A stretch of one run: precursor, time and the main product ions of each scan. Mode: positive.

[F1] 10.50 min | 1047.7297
87.0440 12
213.1136 9
226.9506 89
243.9449 9
362.9291 23
430.9096 15
473.2763 9
963.2552 10
969.6684 9
1023.7053 21
1024.2001 12
1024.6868 17
1044.7657 15
1044.8309 9
1045.1672 10
1045.2535 38
1045.7512 30
1047.7296 999

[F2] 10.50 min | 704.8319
158.9646 451
175.1350 105
226.9504 999
273.1837 204
294.9420 155
344.8984 164
362.9209 254
365.1392 143
389.2572 144
430.9162 497
447.3032 108
496.3295 134
498.8954 275
525.3453 112
561.3594 105
563.3773 112
679.4606 130
704.8320 210

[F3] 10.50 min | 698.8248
81.0300 170
99.0824 108
101.0972 114
117.0883 198
158.9651 315
186.1232 152
226.9513 999
267.1768 125
305.8695 113
362.9215 134
380.7481 165
409.2735 130
430.9111 466
438.2912 195
498.9061 118
525.3525 121
696.1392 214
696.4706 124

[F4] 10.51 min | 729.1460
158.9639 24
226.9525 70
337.1030 28
685.4396 422
686.4400 210
687.4398 37
705.4728 121
705.8027 122
706.1511 735
706.4862 999
706.8217 568
707.1548 336
707.4875 78
707.8293 39
725.4910 66
725.8362 38
726.1603 39
727.4730 184

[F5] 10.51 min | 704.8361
101.0949 114
158.9632 266
175.1341 100
226.9512 999
267.1790 89
305.8729 87
344.9018 89
362.9288 194
389.2502 107
429.2841 93
430.9130 717
447.2929 140
498.8991 117
505.3388 125
563.3877 102
566.8929 125
621.4156 122
704.8387 227

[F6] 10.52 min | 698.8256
117.0923 170
158.9664 661
186.1198 262
215.1399 294
226.9501 999
305.8701 174
362.9261 563
389.2554 264
409.2679 202
430.9148 380
438.2872 250
447.2936 218
467.8094 224
554.3765 202
559.5188 310
696.1246 288
696.4777 260
696.8073 286

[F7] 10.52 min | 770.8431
90.9759 72
158.9652 226
176.9758 42
226.9521 999
227.9579 58
294.9390 44
362.9269 116
430.9138 188
452.2712 47
498.8974 250
500.9012 46
566.8843 171
634.8704 103
706.4918 105
749.8420 51
767.3640 48
767.8558 52
769.1935 57

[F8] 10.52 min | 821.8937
158.9646 180
177.0162 89
226.8857 81
226.9199 87
226.9507 463
301.1774 81
465.1977 87
685.4341 107
706.1382 99
706.1975 99
706.8234 87
707.1631 131
787.0495 95
802.8922 105
803.5566 113
806.8799 154
820.2401 135
821.8902 999

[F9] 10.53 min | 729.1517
226.9540 36
685.3608 39
685.4377 298
686.4430 158
687.4458 33
705.4763 46
705.8063 63
706.1537 925
706.4883 999
706.8224 720
707.1540 316
707.4929 120
707.8247 44
725.1374 29
725.4937 71
726.1629 33
726.4968 30
727.4772 124

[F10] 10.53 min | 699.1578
99.0800 183
117.0919 170
158.9640 243
226.9518 999
247.8315 183
267.1812 153
313.1959 140
362.9288 312
380.7468 172
389.2449 163
409.2719 197
430.9142 471
438.2922 124
447.2918 241
467.3111 189
496.3385 147
525.3583 141
696.8060 142

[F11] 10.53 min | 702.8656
81.0308 173
158.9643 313
175.1291 135
226.9513 999
247.8342 129
331.2085 179
362.9240 346
389.2510 167
430.9102 652
438.2913 263
447.2917 226
467.3154 131
467.8102 224
498.9084 147
503.3221 146
566.8776 173
679.4567 165
699.4667 228

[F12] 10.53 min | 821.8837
158.9647 127
216.9312 85
226.9498 531
243.9390 72
294.9402 106
362.9312 159
430.9108 79
430.9392 72
685.4393 132
706.1473 132
706.4904 117
706.8166 76
787.0490 139
802.8923 141
803.2070 293
806.5496 83
820.2476 293
821.8907 999

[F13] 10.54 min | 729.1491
226.9509 44
685.4390 354
686.4440 154
705.4689 38
705.8040 49
706.1516 936
706.2495 28
706.4875 999
706.8216 671
707.1556 361
707.4874 96
707.8351 55
725.1430 42
725.4998 56
725.8334 65
726.1704 49
726.5018 40
727.4741 122

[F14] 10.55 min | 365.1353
90.9762 198
146.9639 10
158.9644 209
159.0029 14
160.9664 8
161.0166 10
206.9579 8
217.0415 8
226.9512 223
227.9576 12
243.0645 7
243.0974 19
316.9832 8
350.1613 8
353.6923 11
363.1635 8
363.2583 8
365.1360 999

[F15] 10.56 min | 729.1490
226.9509 28
685.4377 329
686.4415 134
687.4476 53
688.4473 29
705.4667 46
705.7980 38
706.0774 32
706.1546 920
706.4865 999
706.8219 722
707.1584 404
707.4902 150
725.1534 45
725.4948 54
725.8338 102
726.1599 65
727.4725 114

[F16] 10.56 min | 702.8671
117.0914 174
158.9639 357
226.9502 999
233.1764 196
247.8272 228
286.8596 140
294.9416 177
325.2163 134
362.9272 278
380.2486 153
430.9138 761
438.7932 144
447.2895 142
498.9046 179
505.3336 144
525.3472 160
621.4186 188
679.4697 156

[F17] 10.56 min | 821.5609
158.9652 497
175.9556 229
226.9526 999
227.9622 264
257.1653 211
362.9280 560
430.9155 390
447.9066 179
634.8797 184
706.1702 246
706.8172 220
786.5209 197
802.8759 323
806.8841 255
809.3646 206
818.3842 193
819.6475 206
819.9064 229

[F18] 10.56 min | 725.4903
158.9646 32
226.9476 50
420.8932 29
685.3675 35
685.4393 450
686.4412 232
687.4510 44
705.8044 84
706.1512 924
706.4152 30
706.4858 999
706.7180 31
706.8204 694
707.1563 294
707.4994 60
707.8058 28
721.5004 25
725.4986 90

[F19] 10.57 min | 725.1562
87.0426 24
226.9493 41
430.9270 24
685.4396 415
686.4382 159
705.4713 45
705.8267 38
706.0225 29
706.1526 883
706.4888 999
706.8240 544
707.1561 153
707.4872 56
721.4932 26
722.4738 40
722.5080 29
723.5134 49
725.1586 369

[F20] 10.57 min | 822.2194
158.9685 76
226.9532 283
227.9538 81
300.9674 105
447.9438 72
515.8861 119
596.4138 76
706.1387 81
706.4872 78
706.8126 133
786.0295 124
803.2279 159
803.5749 135
806.8790 74
819.8425 72
820.2426 99
820.5461 254
822.2235 999

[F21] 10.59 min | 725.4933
158.9635 29
226.9515 51
685.3707 39
685.4396 409
686.4383 147
687.4375 39
704.4709 24
705.4775 30
705.8099 34
706.1519 999
706.3542 25
706.4871 939
706.8204 562
707.1547 219
707.4902 52
707.8308 33
723.4965 51
725.4913 326

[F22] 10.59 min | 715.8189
81.0321 74
158.9658 194
205.0494 76
226.9492 527
261.1663 79
301.8528 92
357.8971 117
412.9277 76
612.4356 99
644.9759 99
695.8094 79
697.4662 125
708.4752 84
712.4743 143
712.8054 145
712.9649 122
713.4551 196
715.8199 999

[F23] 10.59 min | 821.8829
90.9765 111
117.0956 79
226.9546 471
242.9443 61
243.9432 64
362.9299 81
363.2708 70
430.9109 77
498.9059 86
670.4258 59
706.1494 114
706.4814 68
786.5477 77
797.9803 62
802.5463 71
803.2069 85
806.8715 81
821.8878 999

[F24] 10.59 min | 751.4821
158.9606 177
217.1046 143
226.9508 370
706.1583 500
706.4882 999
706.8129 316
707.1501 336
707.4840 129
709.3898 250
710.3824 129
724.8325 166
725.1630 318
725.4982 209
747.4971 154
748.5076 220
748.8500 250
749.5055 347
749.8405 456

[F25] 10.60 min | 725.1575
226.9494 65
337.1118 41
420.8912 26
685.4393 466
686.4417 135
687.4505 31
704.4825 32
706.1541 999
706.4025 26
706.4884 988
706.8237 574
707.1568 301
707.4907 83
709.4839 30
721.4753 48
722.5074 30
723.1862 30
725.1541 593

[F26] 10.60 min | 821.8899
158.9647 88
226.9521 802
231.0884 73
362.9238 175
430.9078 133
498.9078 111
500.9583 86
501.3504 75
706.1407 75
706.8126 135
785.5164 216
789.8927 77
803.2184 186
803.5647 199
804.2376 86
806.6455 79
820.2410 148
821.8878 999

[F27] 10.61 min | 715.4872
107.9673 121
158.9642 282
226.9526 859
325.2251 155
379.9341 164
446.9845 137
447.9004 133
527.9615 177
583.8768 112
651.8678 127
711.5714 258
711.8141 245
712.1426 152
712.5887 149
712.8207 143
712.9641 124
713.4565 112
715.4800 999

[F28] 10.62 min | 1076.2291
158.9644 132
177.1830 189
226.9521 999
243.9386 153
294.9359 235
296.9997 132
324.9047 146
337.1104 143
362.9274 410
430.9199 424
728.7998 143
770.8513 592
838.8629 214
906.8320 325
1047.7362 532
1048.2355 703
1048.7428 371
1053.2213 143

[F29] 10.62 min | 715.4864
122.0808 117
158.9643 390
216.9182 113
226.9517 716
243.0204 113
289.1244 150
362.9416 120
406.0016 110
430.9097 393
447.9052 160
517.3508 150
566.6227 120
703.2960 117
703.9033 130
711.5825 196
712.4476 143
713.4756 220
715.4839 999

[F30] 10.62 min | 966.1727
226.9504 999
243.9428 132
337.1064 135
362.9266 414
437.0269 110
456.8368 124
634.8747 273
692.8207 116
694.8203 110
706.4803 138
921.5781 163
923.9679 105
930.6081 210
961.6542 188
962.1556 108
962.6744 132
963.6785 174
966.1707 798

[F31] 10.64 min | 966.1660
158.9641 143
200.9574 185
226.9492 999
296.9872 128
321.0455 111
362.9317 228
395.0017 97
430.9131 382
488.9083 103
609.9990 114
634.8713 106
781.7692 103
828.8062 134
921.6298 100
931.1274 114
943.1594 140
946.6777 114
966.1620 990

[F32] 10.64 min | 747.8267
158.9633 177
226.9518 485
430.9186 220
706.1453 378
706.4956 373
706.8353 357
707.1569 226
709.3929 196
724.8201 471
725.1506 999
725.4970 582
725.8248 351
726.1653 207
737.5181 169
744.1628 210
744.4984 226
744.8316 210
745.1689 226

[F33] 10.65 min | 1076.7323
158.9627 76
226.9511 745
265.9601 70
362.9314 462
430.9129 348
447.9061 112
498.8939 138
702.8708 131
770.8563 153
822.5190 77
1028.3575 68
1047.7292 248
1048.2334 339
1048.7357 149
1049.2396 91
1053.2277 76
1073.2565 71
1076.7424 999

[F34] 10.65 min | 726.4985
226.9486 36
685.4393 344
686.4447 176
687.4479 49
691.2913 20
705.4531 19
706.1492 753
706.2571 20
706.3863 28
706.4887 999
706.8196 420
707.1586 215
707.4921 60
712.9709 21
724.1678 26
724.5032 26
724.8196 865
726.5027 197

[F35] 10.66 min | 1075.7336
158.9666 53
226.9520 397
323.0522 39
352.8998 38
362.9317 267
430.9128 160
498.9037 76
770.8529 103
1046.7213 47
1047.7408 208
1047.8197 39
1048.2313 78
1048.7217 69
1053.7286 101
1073.2478 60
1073.7358 58
1074.0117 52
1075.7299 999

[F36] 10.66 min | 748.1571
158.9655 109
200.9530 172
226.9521 280
362.9267 90
437.1884 86
706.1462 216
706.4776 199
707.1640 155
724.8246 445
725.1573 999
725.4949 580
725.8297 255
726.1681 183
726.4829 128
726.5216 125
744.4897 218
744.8555 174
745.1862 81

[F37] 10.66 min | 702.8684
158.9640 274
175.1377 108
215.1425 109
226.9521 999
247.8294 100
267.1775 97
325.2199 149
362.9238 254
389.2548 116
430.9112 359
498.9023 287
563.3760 140
566.8989 152
679.4623 128
699.4702 116
699.9590 121
700.8107 122
701.1309 134

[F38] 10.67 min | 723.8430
186.1273 46
226.1173 50
226.9513 285
258.1686 54
685.2296 52
685.4376 999
686.4370 295
687.4446 69
706.1526 744
706.4898 451
706.8187 283
709.8171 58
710.1414 47
719.7762 55
721.4799 123
721.8210 61

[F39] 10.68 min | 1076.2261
200.9469 44
226.9511 452
362.9262 114
430.9224 127
447.0275 34
702.8770 38
704.8759 37
777.8172 54
853.5807 38
906.8162 61
1018.1707 36
1046.6848 43
1047.7317 50
1048.2400 207
1048.7271 54
1053.2183 78
1073.2577 66
1076.2354 999

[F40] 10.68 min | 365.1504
90.9757 998
91.9818 44
92.9807 81
129.9872 81
158.9635 971
159.9603 43
184.9037 51
226.9497 999
227.9643 66
228.9545 41
231.0973 51
252.8768 40
278.2756 38
298.9761 63
307.1107 38
363.1753 69
363.2499 61
363.3166 61

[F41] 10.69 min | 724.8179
420.8885 20
498.9005 30
685.4371 288
686.4435 154
687.4412 32
688.4429 29
706.1498 216
706.4864 401
706.8232 193
707.1561 28
709.4803 52
709.8354 20
718.8516 19
720.5801 21
722.4814 18
723.1739 20
724.8209 999

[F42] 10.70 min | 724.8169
87.0451 49
117.0909 27
186.1243 21
200.1226 22
226.9516 38
371.2418 21
387.2440 23
685.4386 323
686.4479 119
705.4724 23
706.1544 396
706.4893 284
706.8228 148
707.1603 82
721.5129 24
722.5090 33
723.1766 25
724.8201 999

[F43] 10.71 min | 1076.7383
158.9625 39
226.9502 436
362.9286 142
430.9167 160
566.9095 67
702.8760 56
770.8544 62
906.8225 34
1047.7267 86
1048.1980 38
1048.2528 78
1052.7386 54
1053.2247 107
1054.2397 47
1069.9286 36
1073.2701 48
1073.7637 45
1076.7410 999

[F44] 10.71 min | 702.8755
90.9771 64
158.9640 291
226.9493 999
294.9399 84
362.9306 153
430.9158 724
431.9144 82
438.7873 118
447.2911 85
498.9047 274
503.3258 64
505.3506 65
554.3711 75
566.8961 89
679.4687 59
698.9516 102
699.4572 154
699.9661 103

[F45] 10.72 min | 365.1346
90.9762 226
105.0305 21
124.0011 14
129.9821 13
158.9642 166
164.9895 11
226.1557 9
226.9525 228
227.9531 13
228.9569 24
243.0941 17
277.0540 11
298.9857 19
339.8722 10
363.1641 18
363.2466 29
363.2793 9
365.1363 999

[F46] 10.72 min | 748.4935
216.9262 67
226.9505 157
294.9406 59
365.1356 63
706.1537 103
706.5045 121
710.4001 97
724.8212 454
725.1477 454
725.4962 859
725.8376 999
726.1711 455
726.5010 208
726.8467 74
727.1835 80
744.5002 64
744.8364 109
745.1931 76

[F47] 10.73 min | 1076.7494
158.9650 52
226.9518 327
362.9258 37
430.9148 134
447.9011 35
498.8956 53
634.8766 35
770.8512 89
796.5580 31
1023.7111 29
1046.7280 45
1047.7388 63
1048.2460 48
1053.2333 52
1073.7656 48
1074.2174 36
1074.6931 34
1076.7440 999

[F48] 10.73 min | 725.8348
99.0811 10
226.9535 20
255.1558 10
420.8750 9
685.4395 114
686.4394 62
687.4542 18
705.4648 12
706.1521 60
706.4899 84
706.8218 53
707.1633 24
723.1736 10
723.4948 23
723.6393 10
723.8385 20
724.1851 25
725.8339 999

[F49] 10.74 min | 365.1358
90.9763 146
108.9878 9
158.9627 137
162.9982 9
181.0084 7
184.1383 6
226.9510 184
227.9522 24
228.9639 7
230.9705 7
230.9927 14
243.1107 15
319.1884 9
332.0195 9
362.2492 8
363.1752 12
363.2449 14
365.1366 999

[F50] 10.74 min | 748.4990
158.9641 94
200.9502 65
226.9531 175
447.9038 60
706.4962 54
709.3828 79
709.4297 57
724.8212 360
725.1536 347
725.4986 999
725.8351 714
726.1682 764
726.5061 192
726.8501 95
727.1882 71
744.8401 84
745.4740 50
745.5137 51

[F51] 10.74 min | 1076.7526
158.9611 65
226.9500 301
230.9849 32
337.1060 36
362.9256 143
401.9392 31
430.9120 65
498.8988 31
566.8956 33
702.8696 38
770.8478 64
906.8384 47
1048.7185 35
1052.7196 34
1053.2515 62
1073.2490 34
1074.2719 52
1076.7477 999

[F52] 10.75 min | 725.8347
226.9516 11
496.3418 10
679.4584 9
685.4403 113
686.4370 44
687.4472 13
705.4770 10
706.1516 39
706.4880 77
706.8252 32
707.1585 17
718.8184 8
723.1629 13
723.5068 17
723.8475 12
724.1759 16
724.2526 10
725.8348 999

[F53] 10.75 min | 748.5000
135.0007 104
226.9507 312
362.9360 70
693.3621 62
706.4791 123
709.3787 61
724.8171 315
725.1570 462
725.4995 899
725.8413 999
726.1703 879
726.5101 275
726.8320 226
727.1750 105
744.8466 92
745.1682 146
745.5238 60
745.8357 65

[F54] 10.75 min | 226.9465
90.9762 999
108.9667 10
144.0978 31
158.9630 376
179.9783 10

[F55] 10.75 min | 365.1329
90.9768 182
111.0812 7
158.9650 199
159.9647 13
160.9689 9
162.9986 18
226.9509 175
227.9546 27
228.9576 23
229.0796 7
230.9866 10
243.0972 13
244.1157 9
293.1784 7
294.9527 14
344.1753 9
363.2211 23
365.1369 999

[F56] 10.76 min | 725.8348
175.1316 6
186.1274 5
226.9536 9
438.2932 9
621.4139 7
685.4370 76
686.4498 29
706.1531 37
706.4860 28
706.8218 19
709.8184 8
723.1654 12
723.4846 7
723.5069 6
723.8466 16
724.0055 8
724.1801 13
725.8353 999

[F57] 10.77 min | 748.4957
200.9528 72
226.9509 180
243.9405 48
709.3835 61
724.8191 95
725.1445 289
725.4025 49
725.5002 840
725.7474 47
725.8384 999
726.1727 556
726.5057 328
726.8384 62
727.8297 40
744.5153 67
744.8319 77
745.1736 48
748.4954 49

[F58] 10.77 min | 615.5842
90.9770 24
168.0776 19
226.9527 78
337.1148 19
343.2175 17
362.9492 21
363.9368 21
403.3452 16
410.8733 18
447.9618 17
489.2164 15
573.3606 45
582.8918 22
612.3989 21
612.9879 16
613.0928 16
613.4438 36
615.5833 999

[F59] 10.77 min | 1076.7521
99.0811 20
226.9518 207
227.9551 28
294.9388 21
362.9285 73
430.9133 112
498.8956 34
770.8503 31
834.8768 19
838.8458 20
839.8215 17
840.8600 18
1048.2417 17
1052.7133 23
1053.7125 22
1074.2651 23
1075.2429 23
1076.7485 999

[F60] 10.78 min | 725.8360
101.0967 6
226.9543 5
305.8740 8
389.2552 7
525.3455 9
661.4579 6
685.4370 57
686.4381 27
687.4399 8
705.4695 6
706.1486 14
706.4883 14
706.8152 8
707.1489 5
723.8441 15
724.1765 21
725.8357 999

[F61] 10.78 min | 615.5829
150.9063 20
158.9630 19
226.9500 55
284.2685 16
314.9618 14
337.1157 23
379.9190 25
466.3365 14
515.3204 28
573.3550 16
582.3692 15
612.4046 26
612.9015 20
613.1573 14
613.4405 41
613.5364 14
613.8801 13
615.5835 999

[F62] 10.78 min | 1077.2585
158.9637 47
226.9521 211
337.1007 25
362.9287 43
430.9126 67
498.9000 31
566.8831 22
702.8610 28
770.8555 39
838.8369 34
1046.6923 28
1073.7434 27
1073.8151 22
1074.2688 42
1074.7874 33
1075.5933 43
1075.7278 312
1077.2499 999

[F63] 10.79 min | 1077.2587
158.9620 25
163.0032 27
226.9519 85
227.9516 19
298.9827 18
362.9282 95
389.2443 16
430.9177 64
566.8929 17
702.8701 33
838.8583 25
1046.6974 18
1053.2180 45
1073.7545 18
1074.7694 21
1075.2942 26
1075.7300 206
1077.2560 999

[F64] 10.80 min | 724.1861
226.9524 226
429.2813 134
438.2839 113
505.3328 167
525.3503 119
563.3787 119
685.4385 999
686.4429 442
705.4564 121
706.1487 110
706.4905 148
720.4612 130
721.4949 202
724.1876 342

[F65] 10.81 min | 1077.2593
158.9631 20
200.9515 17
226.9535 189
362.9222 78
404.9096 15
430.9124 46
496.9867 19
566.8962 22
622.4200 14
679.4533 16
770.8549 19
838.8361 17
906.8397 21
1052.7126 21
1074.2678 37
1074.8208 20
1075.7327 123
1077.2565 999

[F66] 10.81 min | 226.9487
78.0928 12
90.9762 999
91.9795 18
98.1065 11
108.9878 47
111.1174 12
144.0790 11
158.9636 402

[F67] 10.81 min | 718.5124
117.0895 199
124.0856 182
215.1483 297
226.9516 999
247.8311 271
409.2729 187
438.2878 361
447.9102 187
467.3097 285
467.8087 277
496.3351 201
496.8290 185
525.3555 238
554.3767 263
554.8898 269
715.4841 336
715.8220 316
718.5053 193

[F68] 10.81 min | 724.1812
213.1082 134
226.9519 245
271.1605 127
305.8757 138
445.2884 158
563.3751 220
669.8435 130
685.4368 999
686.4401 455
706.1447 143
721.5162 132
724.1792 269

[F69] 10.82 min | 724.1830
101.0967 109
117.0874 97
226.9500 111
389.2556 152
409.2712 104
505.3345 86
679.4612 151
685.4380 999
686.4394 517
720.5156 107
721.4650 87
721.5129 92
724.1927 404

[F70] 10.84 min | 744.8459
150.1307 78
200.9511 52
226.9521 75
265.9610 27
676.5897 36
724.9995 32
725.1542 49
725.2958 60
725.5020 883
725.6721 29
725.7012 38
725.8334 999
726.1685 619
726.5001 250
726.8459 99
741.5083 37
742.1911 27
744.8392 250

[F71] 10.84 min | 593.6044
156.9903 94
158.9618 138
184.8898 104
226.9516 268
227.9549 125
249.1287 86
252.8802 99
254.8731 86
256.9617 140
297.9936 78
309.3299 190
310.3090 999
311.3095 205
327.3338 398
328.3426 86
589.9191 83
590.0629 88
590.4426 94

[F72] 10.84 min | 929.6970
123.1171 67
158.9622 163
216.9255 76
226.9518 508
252.8787 116
337.0948 180
362.9305 109
416.2634 91
615.5827 999
616.5826 364
659.1603 63
677.5094 71
725.4916 160
725.8287 96
810.4445 78
866.6797 67
873.0909 65
878.0180 69

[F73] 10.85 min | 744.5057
90.9753 38
158.9620 40
226.9549 78
362.9234 38
469.9256 35
676.5863 55
724.8408 42
725.1652 91
725.5021 750
725.7630 66
725.8380 999
726.1682 654
726.5049 242
726.8458 72
741.1708 36
742.1332 38
742.4874 48
744.5014 376

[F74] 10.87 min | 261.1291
90.9783 9
91.9797 10
107.9677 25
111.0816 11
128.0669 15
139.9736 13
149.0332 17
161.0976 34
162.8985 14
165.0923 12
180.1096 10
189.0932 10
207.1104 9
211.0313 14
245.1302 12
261.1311 999

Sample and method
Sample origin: Homo sapiens
MS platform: maXis
Material: feces
Data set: Danone fermentation study
